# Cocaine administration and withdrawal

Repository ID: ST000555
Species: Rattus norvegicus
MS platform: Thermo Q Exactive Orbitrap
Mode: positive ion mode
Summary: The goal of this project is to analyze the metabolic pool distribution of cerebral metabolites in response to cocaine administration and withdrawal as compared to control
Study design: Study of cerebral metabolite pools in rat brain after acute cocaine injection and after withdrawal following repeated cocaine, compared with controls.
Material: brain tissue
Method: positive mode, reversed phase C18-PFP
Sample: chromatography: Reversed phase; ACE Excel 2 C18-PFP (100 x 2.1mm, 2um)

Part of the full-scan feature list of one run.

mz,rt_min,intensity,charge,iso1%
648.9,1.24,9.2e4,1,25
667.2,1.24,8.8e4,1,28
675.8,1.24,7.1e4,-,-
738.3,1.24,6.7e4,-,-
677.3,1.24,4.1e4,1,39
729.9,1.25,8.2e4,-,-
765.7,1.25,4.1e4,-,-
766.5,1.25,3.8e4,1,32
247.2,1.25,3.6e4,-,-
756.7,1.25,1.1e5,1,25
460.0,1.25,9.0e4,1,29
972.9,1.25,5.4e4,-,-
819.3,1.25,4.6e4,-,-
830.3,1.25,4.3e4,-,-
758.5,1.25,3.7e4,-,-
897.2,1.25,3.5e4,-,-
906.0,1.25,3.2e4,-,-
175.2,1.25,3.1e4,-,-
258.1,1.26,9.4e4,-,-
810.9,1.26,7.5e4,1,73
144.3,1.26,5.8e4,-,-
342.0,1.26,4.6e4,-,-
846.8,1.26,4.4e4,1,61
406.1,1.26,3.8e4,-,-
978.2,1.26,3.8e4,1,56
977.5,1.26,3.0e4,-,-
829.9,1.27,1.2e5,1,24
892.1,1.27,6.0e4,1,85
325.0,1.27,4.9e4,1,20
360.2,1.27,7.3e4,1,23
986.8,1.27,3.6e4,1,24
992.3,1.27,3.1e4,-,-
973.8,1.28,8.7e4,-,-
965.6,1.28,3.4e4,-,-
147.1,1.29,1.4e5,-,-
478.2,1.29,9.2e4,1,26
205.2,1.29,7.8e4,-,-
330.0,1.29,7.7e4,-,-
177.2,1.29,5.2e4,-,-
368.2,1.29,4.8e4,-,-
442.2,1.29,4.2e4,1,24
251.2,1.29,3.4e4,-,-
290.2,1.29,3.4e4,-,-
161.5,1.30,8.4e4,-,-
571.6,1.30,3.3e4,1,24
255.0,1.30,3.0e4,-,-
208.1,1.31,1.1e5,-,-
352.9,1.31,1.1e5,-,-
240.4,1.31,1.0e5,-,-
279.3,1.31,9.4e4,-,-
464.8,1.31,8.7e4,1,18
376.2,1.31,5.5e4,-,-
610.8,1.31,5.1e4,1,40
388.1,1.31,4.9e4,-,-
200.1,1.31,4.1e4,-,-
254.3,1.31,3.8e4,-,-
192.4,1.31,3.5e4,-,-
285.0,1.31,3.4e4,-,-
576.3,1.32,5.9e4,-,-
491.7,1.32,3.1e4,-,-
193.1,1.32,6.1e4,-,-
148.2,1.32,6.0e4,-,-
271.8,1.32,4.0e4,-,-
194.3,1.33,3.7e4,-,-
468.6,1.33,3.5e4,-,-
413.8,1.33,3.5e4,-,-
216.3,1.33,3.3e4,-,-
276.2,1.33,3.3e4,-,-
373.4,1.33,3.0e4,-,-
433.7,1.33,4.4e4,-,-
157.2,1.33,3.8e4,-,-
189.3,1.33,3.7e4,-,-
488.1,1.34,1.3e5,-,-
261.9,1.34,7.0e4,-,-
113.2,1.34,4.9e4,-,-
749.5,1.34,3.4e4,-,-
748.8,1.34,3.0e4,-,-
669.4,1.35,1.2e5,-,-
370.1,1.35,5.3e4,-,-
668.5,1.35,3.8e4,-,-
913.1,1.35,3.0e4,-,-
238.1,1.35,1.2e5,-,-
425.0,1.35,1.0e5,-,-
298.9,1.35,3.6e4,-,-
140.2,1.35,3.2e4,-,-
362.8,1.36,1.3e5,-,-
165.1,1.36,4.2e4,-,-
544.1,1.36,3.8e4,1,51
344.1,1.37,1.1e5,1,26
206.2,1.37,6.9e4,-,-
203.2,1.37,3.4e4,-,-
278.1,1.37,6.4e4,-,-
201.2,1.37,4.7e4,-,-
400.1,1.37,4.6e4,1,32
361.2,1.38,1.4e5,-,-
255.3,1.38,8.3e4,-,-
510.1,1.38,3.6e4,-,-
356.2,1.38,3.1e4,-,-
439.8,1.39,1.0e5,-,-
103.2,1.39,5.7e4,-,-
256.1,1.39,4.2e4,-,-
530.3,1.39,4.0e4,-,-
482.5,1.39,3.5e4,-,-
510.0,1.39,3.3e4,-,-
549.2,1.39,3.2e4,1,25
129.2,1.39,3.0e4,-,-
180.1,1.39,9.9e4,-,-
383.1,1.39,9.9e4,1,32
101.2,1.39,3.7e4,-,-
247.1,1.39,3.6e4,-,-
408.1,1.39,3.3e4,-,-
232.2,1.39,3.1e4,-,-
280.2,1.40,1.3e5,-,-
146.2,1.40,8.0e4,-,-
258.1,1.40,7.8e4,-,-
364.1,1.40,7.3e4,-,-
353.3,1.40,6.5e4,-,-
331.0,1.40,6.2e4,-,-
322.8,1.40,5.8e4,-,-
96.0,1.40,5.4e4,-,-
281.2,1.40,5.3e4,-,-
369.7,1.40,5.2e4,-,-
226.2,1.40,5.0e4,-,-
141.2,1.40,3.9e4,-,-
218.1,1.40,3.9e4,-,-
253.2,1.40,3.8e4,-,-
189.1,1.40,3.7e4,-,-
483.4,1.40,3.5e4,-,-
236.1,1.40,3.4e4,-,-
310.4,1.40,3.3e4,-,-
311.1,1.41,5.4e4,-,-
161.4,1.41,4.3e4,-,-
287.2,1.41,3.0e4,-,-
357.1,1.41,1.3e5,1,24
485.8,1.41,6.0e4,1,21
335.2,1.41,3.6e4,-,-
230.3,1.42,8.1e4,-,-
259.1,1.42,7.7e4,-,-
305.2,1.42,7.0e4,1,32
288.2,1.42,3.8e4,-,-
397.1,1.42,3.3e4,1,39
307.9,1.43,3.6e4,-,-
430.2,1.43,3.0e4,-,-
260.2,1.43,1.0e5,-,-
359.9,1.43,7.3e4,-,-
208.1,1.43,6.0e4,-,-
288.9,1.43,5.6e4,-,-
343.1,1.43,4.9e4,-,-
117.2,1.43,4.3e4,-,-
217.1,1.43,3.7e4,-,-
402.2,1.43,3.2e4,-,-
220.1,1.44,3.3e4,-,-
348.1,1.44,3.2e4,-,-
211.2,1.44,3.2e4,-,-
175.2,1.45,1.4e5,-,-
176.2,1.45,4.4e4,-,-
219.2,1.45,3.9e4,-,-
420.0,1.45,4.6e4,-,-
406.8,1.46,1.4e5,1,17
469.0,1.46,1.1e5,1,11
455.7,1.46,5.1e4,-,-
671.1,1.46,4.5e4,-,-
812.9,1.46,3.8e4,-,-
245.1,1.46,3.7e4,-,-
447.2,1.46,3.2e4,-,-
275.3,1.47,7.4e4,-,-
700.0,1.47,4.5e4,-,-
446.2,1.47,3.9e4,-,-
657.7,1.47,3.4e4,1,37
585.9,1.47,3.2e4,1,18
261.4,1.47,6.9e4,-,-
512.0,1.47,5.9e4,1,29
333.9,1.47,5.3e4,-,-
341.4,1.47,3.5e4,-,-
262.1,1.48,1.4e5,-,-
192.1,1.48,6.7e4,-,-
389.8,1.48,6.1e4,-,-
237.2,1.48,5.1e4,-,-
204.5,1.48,4.4e4,-,-
486.7,1.49,5.6e4,-,-
288.2,1.49,6.9e4,-,-
592.9,1.49,4.3e4,-,-
235.2,1.49,3.0e4,-,-
566.8,1.50,7.6e4,-,-
152.2,1.50,6.2e4,-,-
440.0,1.50,4.6e4,-,-
834.5,1.50,3.9e4,1,22
698.2,1.50,3.5e4,-,-
804.2,1.51,8.8e4,1,39
329.0,1.51,8.6e4,1,26
431.2,1.51,8.4e4,1,46
412.8,1.51,4.4e4,-,-
820.9,1.51,3.4e4,-,-
664.9,1.51,3.2e4,-,-
305.3,1.51,3.1e4,-,-
698.9,1.51,1.4e5,1,33
279.1,1.51,1.0e5,1,30
138.2,1.51,7.2e4,-,-
96.4,1.52,1.4e5,-,-
355.7,1.52,3.6e4,-,-
